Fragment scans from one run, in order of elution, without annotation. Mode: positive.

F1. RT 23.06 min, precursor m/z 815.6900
(184.100 100)
(185.068 29)
(186.063 10)
(690.807 2)
(691.827 5)
(755.726 3)
(756.701 1)
(785.400 2)
(796.856 6)
(797.812 36)
(798.941 2)

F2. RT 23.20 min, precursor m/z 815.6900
(184.076 100)
(185.060 28)
(186.061 9)
(797.705 28)

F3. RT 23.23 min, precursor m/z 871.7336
(467.426 5)
(572.591 4)
(598.395 4)
(605.958 5)
(633.547 6)
(667.587 5)
(686.594 4)
(687.544 4)
(688.658 100)
(689.579 4)
(752.681 6)
(773.897 4)
(812.498 86)
(813.658 23)
(835.868 9)
(852.961 4)
(854.036 15)
(871.726 69)

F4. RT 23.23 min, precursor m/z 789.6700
(184.096 100)
(185.026 17)
(186.040 3)
(770.746 16)
(771.738 8)

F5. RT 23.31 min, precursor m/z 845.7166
(184.035 24)
(530.032 19)
(531.004 17)
(607.462 9)
(630.773 31)
(631.720 32)
(662.698 12)
(786.710 7)
(806.862 6)
(807.819 7)
(809.871 7)
(811.871 7)
(815.926 33)
(816.742 20)
(826.513 7)
(827.846 46)
(836.492 100)
(837.237 39)

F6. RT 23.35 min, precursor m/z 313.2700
(57.078 2)
(95.124 42)
(97.120 18)
(103.115 3)
(109.129 32)
(111.147 8)
(113.155 2)
(125.134 9)
(137.126 16)
(139.129 4)
(169.179 2)
(221.282 11)
(239.264 89)
(253.302 2)
(257.274 100)
(271.259 2)
(277.172 1)
(295.260 9)

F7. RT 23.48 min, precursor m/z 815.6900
(184.058 100)
(185.062 25)
(186.096 7)
(691.783 1)
(796.885 4)
(797.740 26)
(798.546 1)

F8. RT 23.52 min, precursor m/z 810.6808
(124.999 3)
(146.981 11)
(184.073 100)
(185.077 6)
(262.252 1)
(263.257 1)
(264.268 2)
(283.263 1)
(587.595 2)
(605.619 1)
(626.580 7)
(627.587 43)
(628.591 25)
(751.578 14)
(752.584 11)
(810.670 5)

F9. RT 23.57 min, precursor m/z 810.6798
(104.107 1)
(124.999 3)
(146.982 15)
(184.073 100)
(185.077 2)
(262.251 4)
(263.256 1)
(264.268 10)
(278.283 2)
(586.591 1)
(604.604 1)
(605.543 2)
(626.583 53)
(627.588 49)
(750.575 19)
(751.580 17)

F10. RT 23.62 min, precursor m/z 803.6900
(184.062 100)
(185.038 16)
(186.010 2)
(678.731 2)
(679.729 1)
(743.746 1)
(784.759 23)
(785.765 7)

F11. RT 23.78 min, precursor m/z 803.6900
(184.031 100)
(185.052 17)
(186.066 2)
(784.780 20)
(785.846 7)

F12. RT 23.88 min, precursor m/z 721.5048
(184.117 14)
(465.334 11)
(591.477 23)
(597.544 20)
(622.781 15)
(623.696 12)
(647.542 14)
(660.795 15)
(661.567 70)
(663.535 22)
(675.381 10)
(685.638 12)
(686.566 18)
(694.743 16)
(702.707 32)
(703.634 100)
(704.710 37)
(712.672 11)

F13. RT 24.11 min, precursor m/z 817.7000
(184.070 100)
(185.037 27)
(186.066 8)
(671.760 14)
(692.838 3)
(693.738 27)
(739.771 1)
(757.613 4)
(758.674 1)
(773.438 1)
(798.933 4)
(799.824 32)
(800.849 1)

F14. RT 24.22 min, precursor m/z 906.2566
(147.065 4)
(149.045 24)
(167.055 4)
(184.073 100)
(185.077 11)
(221.084 37)
(225.043 21)
(239.095 13)
(266.999 5)
(281.050 22)
(285.009 15)
(299.061 22)
(341.017 35)
(355.069 54)
(359.028 38)
(400.984 9)
(415.036 9)
(429.088 18)

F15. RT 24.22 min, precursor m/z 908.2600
(149.045 82)
(184.073 90)
(221.084 96)
(225.043 61)
(239.094 35)
(279.146 49)
(281.050 49)
(285.009 38)
(299.061 56)
(341.017 70)
(343.015 38)
(355.069 100)
(356.070 49)
(357.067 53)
(359.027 69)
(360.028 32)
(361.025 37)
(633.390 35)

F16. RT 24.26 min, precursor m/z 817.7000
(184.090 100)
(185.064 29)
(186.128 8)
(798.973 4)
(799.847 24)

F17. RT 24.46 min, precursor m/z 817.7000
(125.000 3)
(184.073 100)
(185.077 20)
(186.077 7)

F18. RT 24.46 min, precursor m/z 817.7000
(184.061 100)
(185.062 23)
(186.048 7)
(687.630 1)
(693.769 3)
(757.594 4)
(758.555 2)
(798.775 3)
(799.780 28)
(800.656 2)

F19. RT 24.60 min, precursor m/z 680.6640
(297.339 5)
(309.335 4)
(383.375 7)
(407.332 5)
(422.459 6)
(550.415 5)
(592.492 5)
(604.687 9)
(620.634 12)
(622.541 19)
(623.493 5)
(624.439 20)
(636.539 6)
(644.653 8)
(645.530 6)
(662.635 100)
(663.491 22)
(671.784 7)

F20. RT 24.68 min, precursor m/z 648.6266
(280.325 1)
(347.346 1)
(348.317 1)
(385.162 2)
(386.386 2)
(441.358 9)
(442.366 18)
(443.425 2)
(536.508 1)
(588.547 1)
(590.487 1)
(591.578 1)
(592.499 8)
(593.502 1)
(612.731 1)
(630.688 20)
(631.498 2)
(648.617 100)

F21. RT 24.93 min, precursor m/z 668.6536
(282.348 1)
(283.332 12)
(300.334 1)
(311.358 13)
(632.778 7)
(650.783 100)
(651.491 3)

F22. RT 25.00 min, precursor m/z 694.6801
(309.260 59)
(311.330 59)
(385.447 8)
(455.464 6)
(606.352 5)
(618.740 17)
(620.548 6)
(634.458 15)
(636.625 35)
(637.407 6)
(648.444 5)
(658.722 6)
(659.470 8)
(664.582 5)
(675.727 11)
(676.704 100)
(677.683 34)
(686.142 5)

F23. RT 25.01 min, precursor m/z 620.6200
(236.237 2)
(238.253 2)
(250.253 19)
(251.256 17)
(252.269 12)
(253.272 11)
(264.268 100)
(265.271 97)
(266.274 13)
(268.263 4)
(269.266 4)
(282.279 23)
(283.282 23)
(284.285 3)
(354.373 5)
(355.376 4)
(601.610 8)
(602.619 6)

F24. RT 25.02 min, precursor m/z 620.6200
(250.292 7)
(251.310 6)
(252.287 2)
(265.308 35)
(266.285 5)
(282.320 4)
(283.324 4)
(354.393 3)
(355.440 4)
(589.698 14)
(590.699 4)
(601.714 100)
(602.658 32)
(603.265 1)

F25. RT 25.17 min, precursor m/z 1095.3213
(614.020 24)
(788.757 29)
(811.406 26)
(881.785 30)
(882.829 26)
(956.920 29)
(964.809 48)
(1021.918 35)
(1034.639 30)
(1036.262 74)
(1037.483 43)
(1038.558 54)
(1060.024 30)
(1061.015 36)
(1075.975 30)
(1077.070 32)
(1078.056 96)
(1078.998 100)

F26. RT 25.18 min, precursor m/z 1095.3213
(775.922 20)
(787.805 21)
(937.183 20)
(940.388 27)
(1011.137 24)
(1012.970 22)
(1021.999 22)
(1035.411 35)
(1036.237 76)
(1038.192 35)
(1049.259 33)
(1050.313 22)
(1051.504 24)
(1064.062 34)
(1076.190 59)
(1077.209 100)
(1078.036 57)
(1079.308 24)

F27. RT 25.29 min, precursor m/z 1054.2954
(147.066 7)
(149.045 33)
(184.073 100)
(185.076 11)
(221.084 41)
(225.042 28)
(239.094 15)
(267.000 6)
(281.050 42)
(285.009 24)
(299.061 36)
(341.016 27)
(344.972 9)
(355.070 42)
(359.027 27)
(400.981 8)
(415.037 14)
(429.091 8)

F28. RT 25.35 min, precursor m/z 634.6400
(95.085 2)
(109.101 1)
(121.101 1)
(252.269 11)
(253.272 12)
(254.275 3)
(264.268 80)
(265.271 100)
(266.274 26)
(282.279 21)
(283.282 26)
(284.284 7)
(368.388 6)
(369.392 4)
(370.395 2)
(615.626 4)
(616.635 11)
(634.641 5)

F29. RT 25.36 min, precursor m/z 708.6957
(409.395 5)
(411.310 10)
(435.437 21)
(452.711 5)
(523.529 62)
(549.611 5)
(551.587 7)
(578.484 6)
(632.749 57)
(648.436 14)
(650.745 100)
(652.582 5)
(662.655 11)
(663.582 76)
(672.912 11)
(689.845 7)
(690.735 73)
(691.627 34)

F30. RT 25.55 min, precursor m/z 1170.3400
(355.197 13)
(457.021 18)
(531.308 13)
(710.812 15)
(753.017 34)
(767.573 17)
(824.947 17)
(868.942 26)
(870.330 35)
(882.789 20)
(889.995 13)
(910.794 28)
(983.236 18)
(1108.920 36)
(1111.417 21)
(1112.230 19)
(1153.296 100)
(1154.177 32)

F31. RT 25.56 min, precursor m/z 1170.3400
(717.520 42)
(724.695 32)
(747.282 29)
(782.155 42)
(825.900 29)
(835.863 40)
(837.456 48)
(1000.389 31)
(1012.160 43)
(1038.044 54)
(1056.398 46)
(1092.185 82)
(1110.184 69)
(1114.975 30)
(1134.461 45)
(1135.322 51)
(1152.042 100)
(1153.033 56)

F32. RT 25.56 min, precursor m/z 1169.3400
(550.589 17)
(577.503 18)
(623.486 13)
(703.762 13)
(767.524 14)
(800.785 15)
(912.442 17)
(980.867 15)
(1038.667 23)
(1052.028 24)
(1068.745 19)
(1109.283 45)
(1111.540 51)
(1125.817 30)
(1128.013 14)
(1138.354 17)
(1151.323 100)
(1152.278 48)

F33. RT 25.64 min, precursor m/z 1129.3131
(149.045 90)
(221.084 100)
(225.043 72)
(239.094 32)
(281.050 56)
(282.051 18)
(285.009 38)
(299.061 68)
(341.017 59)
(342.016 18)
(344.976 22)
(355.069 83)
(356.070 33)
(357.066 24)
(359.027 58)
(360.028 30)
(361.026 23)
(415.036 22)

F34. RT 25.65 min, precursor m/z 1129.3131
(149.045 86)
(221.084 100)
(225.042 77)
(239.094 34)
(281.050 70)
(282.051 23)
(285.009 53)
(286.009 18)
(299.061 67)
(300.060 21)
(341.017 67)
(342.017 22)
(355.069 99)
(356.071 37)
(359.027 72)
(360.028 26)
(400.984 18)
(415.035 28)

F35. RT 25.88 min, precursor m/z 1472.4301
(665.522 4)
(886.346 4)
(944.130 5)
(1028.267 4)
(1067.762 5)
(1113.283 4)
(1123.955 4)
(1168.589 4)
(1356.209 4)
(1384.273 4)
(1398.098 4)
(1412.484 11)
(1414.230 3)
(1421.958 10)
(1423.436 46)
(1449.449 5)
(1454.467 36)
(1472.418 100)

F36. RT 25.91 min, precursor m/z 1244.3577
(755.802 41)
(823.934 23)
(897.816 50)
(936.968 21)
(961.892 31)
(990.278 24)
(1071.323 21)
(1083.960 20)
(1169.670 23)
(1185.143 35)
(1197.429 26)
(1199.834 42)
(1209.807 19)
(1211.004 21)
(1216.220 18)
(1227.058 100)
(1228.123 33)
(1228.958 28)

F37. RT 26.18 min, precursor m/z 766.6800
(466.494 30)
(467.482 41)
(468.501 55)
(469.481 36)
(491.497 37)
(492.493 100)
(493.494 100)
(494.492 29)
(495.511 32)
(549.560 32)
(550.630 60)
(551.594 61)
(576.658 45)
(577.612 65)
(578.653 41)
(579.654 52)
(748.841 26)
(749.744 51)

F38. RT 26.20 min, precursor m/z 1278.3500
(281.084 39)
(282.092 10)
(283.059 7)
(325.022 9)
(341.053 34)
(342.069 15)
(355.028 100)
(356.054 46)
(357.060 25)
(369.251 7)
(429.095 76)
(430.071 34)
(431.148 32)
(503.134 39)
(504.144 33)
(505.182 31)
(1260.087 10)
(1261.232 19)

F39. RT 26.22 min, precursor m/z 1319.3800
(483.079 61)
(537.805 40)
(686.582 47)
(880.845 63)
(925.743 69)
(991.639 59)
(1008.875 44)
(1085.361 65)
(1135.107 64)
(1173.119 87)
(1234.277 44)
(1258.684 88)
(1259.481 84)
(1260.118 100)
(1261.349 88)
(1268.805 98)
(1272.229 79)
(1282.704 53)

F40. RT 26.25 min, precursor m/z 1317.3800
(535.845 14)
(704.134 14)
(729.547 14)
(743.452 21)
(760.616 15)
(801.647 19)
(829.849 15)
(906.957 15)
(941.643 18)
(1185.100 20)
(1225.312 16)
(1227.005 16)
(1259.330 35)
(1260.463 26)
(1271.217 14)
(1281.330 48)
(1299.114 82)
(1300.125 100)

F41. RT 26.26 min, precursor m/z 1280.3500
(281.083 35)
(282.063 23)
(283.071 23)
(341.164 22)
(342.106 25)
(355.001 98)
(356.057 76)
(357.127 66)
(359.054 32)
(429.115 56)
(430.072 67)
(431.110 100)
(432.083 19)
(503.103 25)
(504.141 29)
(505.139 52)
(1262.206 26)
(1263.332 44)

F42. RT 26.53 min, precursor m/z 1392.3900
(441.430 33)
(992.365 55)
(1010.028 33)
(1024.522 34)
(1092.071 64)
(1179.998 37)
(1220.315 55)
(1326.376 42)
(1332.276 100)
(1334.075 73)
(1356.140 41)
(1357.120 59)
(1363.161 78)
(1364.501 37)
(1372.601 51)
(1374.299 69)
(1375.005 45)
(1379.973 41)

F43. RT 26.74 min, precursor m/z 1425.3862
(149.045 81)
(207.032 19)
(221.084 100)
(225.042 94)
(239.094 38)
(266.999 21)
(281.051 83)
(282.050 16)
(285.009 48)
(299.061 85)
(300.061 18)
(341.017 57)
(342.017 21)
(344.976 24)
(355.069 64)
(359.028 68)
(400.985 22)
(415.036 22)

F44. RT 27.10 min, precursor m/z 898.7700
(550.550 7)
(575.580 19)
(576.562 38)
(577.548 21)
(598.553 16)
(599.537 16)
(600.552 10)
(601.574 15)
(602.567 18)
(603.584 13)
(604.628 8)
(624.581 9)
(625.557 9)
(626.584 10)
(627.574 7)
(863.793 8)
(880.833 65)
(881.829 100)

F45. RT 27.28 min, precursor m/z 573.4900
(135.109 18)
(149.145 16)
(163.155 14)
(175.176 10)
(177.195 11)
(219.230 15)
(237.234 56)
(245.222 26)
(263.235 64)
(293.350 12)
(301.215 9)
(311.280 44)
(319.273 100)
(337.329 17)
(481.452 16)
(499.478 44)
(517.492 44)
(555.527 11)

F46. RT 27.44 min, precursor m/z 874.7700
(550.646 2)
(551.731 1)
(573.637 4)
(574.615 13)
(575.608 18)
(576.608 22)
(577.633 28)
(578.660 29)
(579.651 23)
(599.622 8)
(600.644 28)
(601.632 30)
(602.652 4)
(603.645 4)
(838.915 3)
(839.906 12)
(856.961 21)
(857.924 100)

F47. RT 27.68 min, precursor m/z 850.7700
(549.929 68)
(550.723 100)
(551.567 50)
(552.594 3)
(575.894 37)
(576.819 95)
(577.684 73)
(578.579 80)
(579.508 37)
(580.516 3)
(603.695 5)
(604.673 13)
(605.641 7)
(814.886 1)
(832.246 1)
(832.970 21)
(833.911 20)
(834.908 2)

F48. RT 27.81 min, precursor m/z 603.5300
(135.139 15)
(149.188 15)
(247.294 23)
(263.270 29)
(264.303 25)
(265.313 100)
(266.293 31)
(319.345 47)
(320.315 52)
(321.316 24)
(339.364 30)
(340.353 18)
(510.606 13)
(528.571 37)
(529.548 19)
(546.574 41)
(547.569 11)
(584.607 11)

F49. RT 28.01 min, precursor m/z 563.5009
(123.102 2)
(135.094 3)
(137.106 2)
(149.135 2)
(151.185 1)
(225.191 5)
(233.204 3)
(237.217 2)
(239.217 7)
(247.260 3)
(251.225 12)
(265.279 10)
(299.333 3)
(307.269 2)
(313.297 5)
(321.373 2)
(489.508 3)
(563.507 100)

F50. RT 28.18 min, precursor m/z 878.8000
(578.090 100)
(578.743 96)
(579.452 55)
(580.485 2)
(603.980 41)
(604.688 71)
(605.488 36)
(606.481 3)
(860.904 19)
(861.864 13)

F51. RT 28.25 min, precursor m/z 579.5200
(247.313 100)
(321.382 59)
(322.387 69)
(522.548 23)

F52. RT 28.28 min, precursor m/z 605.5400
(135.165 6)
(136.170 2)
(149.181 4)
(150.149 2)
(163.176 3)
(247.299 10)
(248.280 8)
(265.299 42)
(266.263 38)
(267.293 4)
(321.320 7)
(322.332 8)
(339.330 7)
(340.318 10)
(341.315 2)
(530.556 12)
(548.560 3)
(605.531 100)

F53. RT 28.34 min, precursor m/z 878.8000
(575.559 4)
(576.644 12)
(577.690 43)
(578.641 100)
(579.600 95)
(580.626 12)
(581.681 10)
(603.652 17)
(604.624 63)
(605.619 67)
(606.500 3)
(607.684 2)
(844.010 1)
(860.928 4)
(861.883 26)

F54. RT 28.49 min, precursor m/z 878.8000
(126.861 9)
(230.267 9)
(249.013 9)
(264.027 9)
(283.265 19)
(545.026 9)
(576.505 22)
(577.515 39)
(578.520 72)
(579.525 100)
(580.538 15)
(581.541 27)
(600.495 15)
(604.537 35)
(605.539 59)
(663.206 9)
(837.602 8)
(863.977 9)

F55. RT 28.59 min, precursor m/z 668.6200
(216.272 2)
(217.894 1)
(243.121 1)
(312.289 2)
(369.322 41)
(370.373 100)
(371.361 70)
(386.314 2)
(463.473 1)
(481.432 3)
(569.083 1)
(581.625 2)
(632.538 2)
(638.136 2)
(641.712 1)
(648.471 3)
(650.836 18)
(651.729 13)

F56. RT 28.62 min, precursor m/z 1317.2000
(593.418 20)
(834.124 19)
(1090.305 29)
(1167.760 77)
(1169.144 42)
(1184.119 22)
(1185.223 37)
(1229.577 32)
(1232.034 39)
(1263.292 24)
(1267.054 44)
(1269.260 27)
(1270.954 20)
(1272.360 30)
(1280.292 63)
(1282.069 27)
(1299.290 100)
(1300.252 68)

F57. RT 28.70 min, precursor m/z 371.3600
(135.114 34)
(147.169 31)
(149.164 33)
(161.178 36)
(190.221 32)
(204.217 34)
(216.239 43)
(230.217 34)
(234.272 32)
(243.238 37)
(244.264 100)
(245.267 35)
(258.257 59)
(259.271 39)
(260.301 63)
(261.287 32)
(274.325 43)
(288.307 47)

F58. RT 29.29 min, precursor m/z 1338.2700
(680.618 100)
(1019.888 11)
(1024.720 8)
(1142.404 8)
(1164.121 11)
(1180.435 10)
(1223.655 9)
(1238.145 8)
(1263.302 7)
(1265.796 7)
(1274.678 10)
(1278.528 12)
(1280.340 8)
(1282.563 9)
(1284.952 11)
(1302.778 12)
(1320.020 18)
(1321.167 11)

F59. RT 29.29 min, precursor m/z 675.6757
(305.299 100)
(306.268 94)
(307.231 20)
(369.397 2)
(370.357 5)
(371.314 2)
(615.476 1)
(657.526 3)
(658.601 1)

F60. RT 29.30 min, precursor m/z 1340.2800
(682.675 93)
(899.997 39)
(1030.139 37)
(1083.920 40)
(1088.090 80)
(1088.970 48)
(1137.989 49)
(1207.357 50)
(1266.364 36)
(1280.451 52)
(1282.326 54)
(1291.485 47)
(1304.380 66)
(1309.063 48)
(1321.281 78)
(1322.450 100)
(1323.490 47)
(1331.471 43)

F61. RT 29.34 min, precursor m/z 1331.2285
(673.793 32)
(680.742 33)
(867.043 25)
(1001.282 24)
(1077.189 23)
(1095.636 25)
(1176.216 31)
(1193.598 34)
(1216.715 24)
(1271.240 44)
(1272.222 24)
(1273.757 67)
(1280.202 44)
(1281.219 24)
(1286.911 31)
(1295.796 28)
(1313.308 100)
(1314.234 41)

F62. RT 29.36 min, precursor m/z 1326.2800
(474.985 60)
(621.677 34)
(665.506 49)
(800.090 99)
(856.832 39)
(971.013 62)
(1077.004 92)
(1079.848 45)
(1207.872 66)
(1211.570 86)
(1245.922 63)
(1267.357 35)
(1269.608 52)
(1280.524 49)
(1297.222 79)
(1297.972 81)
(1309.008 95)
(1309.693 100)

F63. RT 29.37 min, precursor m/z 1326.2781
(437.231 10)
(527.412 16)
(575.474 11)
(577.594 10)
(674.786 100)
(675.690 49)
(964.342 12)
(1046.315 12)
(1096.154 43)
(1154.304 20)
(1265.190 21)
(1269.991 54)
(1289.514 19)
(1290.371 10)
(1291.251 12)
(1296.203 22)
(1308.749 18)
(1311.990 14)

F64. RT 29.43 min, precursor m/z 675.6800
(305.253 94)
(306.259 100)
(307.246 30)
(369.418 3)
(370.420 5)
(371.364 2)
(657.645 1)
(658.669 2)
(675.685 26)

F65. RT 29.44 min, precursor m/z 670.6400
(283.349 34)
(284.337 9)
(285.303 9)
(303.320 25)
(370.436 31)
(397.366 10)
(469.494 8)
(482.431 8)
(523.534 8)
(532.546 9)
(540.339 12)
(583.502 15)
(610.529 14)
(611.499 14)
(612.551 19)
(635.003 10)
(652.656 100)
(653.584 29)

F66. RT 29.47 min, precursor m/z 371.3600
(135.093 31)
(149.147 30)
(161.127 35)
(162.145 40)
(176.161 31)
(204.189 35)
(216.203 37)
(230.222 35)
(234.238 38)
(243.217 48)
(244.198 100)
(245.219 40)
(258.239 58)
(259.271 42)
(260.245 51)
(274.301 42)
(288.242 46)
(371.360 49)

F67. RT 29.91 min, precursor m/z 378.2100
(99.044 56)
(137.056 44)
(195.120 51)
(195.989 48)
(275.232 47)
(289.248 54)
(317.142 100)
(318.141 48)
(360.214 99)
(360.256 93)

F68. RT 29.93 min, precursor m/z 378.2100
(97.135 16)
(99.072 18)
(113.111 13)
(115.111 11)
(123.129 11)
(141.166 12)
(195.055 11)
(248.120 11)
(289.248 10)
(290.147 13)
(293.085 12)
(315.148 15)
(318.099 35)
(319.185 31)
(343.077 16)
(359.362 20)
(360.250 100)
(361.154 58)

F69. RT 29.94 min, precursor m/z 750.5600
(133.085 44)
(149.065 26)
(150.819 23)
(189.044 32)
(273.150 28)
(283.261 64)
(289.221 27)
(409.719 27)
(423.431 29)
(523.116 31)
(604.293 28)
(689.520 43)
(690.538 43)
(732.763 100)

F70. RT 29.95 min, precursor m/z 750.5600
(578.496 9)
(603.464 10)
(618.502 9)
(620.551 15)
(636.563 8)
(661.406 10)
(665.126 31)
(676.645 15)
(689.682 25)
(690.584 44)
(691.660 17)
(692.543 18)
(706.627 12)
(714.254 16)
(715.551 8)
(731.721 22)
(732.715 100)
(733.497 31)

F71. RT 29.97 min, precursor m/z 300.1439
(199.076 34)
(200.031 20)
(212.141 8)
(225.231 7)
(226.243 10)
(237.196 5)
(240.252 21)
(241.280 13)
(242.004 11)
(254.108 27)
(255.305 10)
(256.299 6)
(258.174 10)
(259.073 5)
(264.197 13)
(265.183 6)
(282.209 94)
(283.143 100)

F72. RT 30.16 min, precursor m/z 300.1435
(169.170 7)
(199.157 25)
(200.151 27)
(212.214 9)
(223.278 6)
(226.245 7)
(240.204 18)
(241.148 8)
(242.106 6)
(243.189 6)
(244.292 6)
(254.260 17)
(255.247 10)
(258.297 13)
(259.089 8)
(281.153 7)
(282.253 94)
(283.150 100)

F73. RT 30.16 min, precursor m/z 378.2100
(99.044 63)
(104.004 46)
(123.080 66)
(208.121 46)
(225.893 47)
(291.095 44)
(318.142 56)
(318.201 52)
(341.240 42)
(359.252 58)
(360.250 100)

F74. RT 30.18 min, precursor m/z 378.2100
(97.132 22)
(101.089 12)
(111.060 11)
(113.065 19)
(115.041 21)
(141.016 15)
(195.177 13)
(248.143 12)
(290.264 14)
(318.259 55)
(319.254 35)
(320.160 16)
(334.157 16)
(342.285 14)
(343.137 17)
(359.301 30)
(360.236 100)
(361.140 67)

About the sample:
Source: Homo sapiens
Mass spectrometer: LTQ Velos ETD
Clinical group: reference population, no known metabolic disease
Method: LC-MS/MS lipidomics positive mode
Material: blood plasma
Title: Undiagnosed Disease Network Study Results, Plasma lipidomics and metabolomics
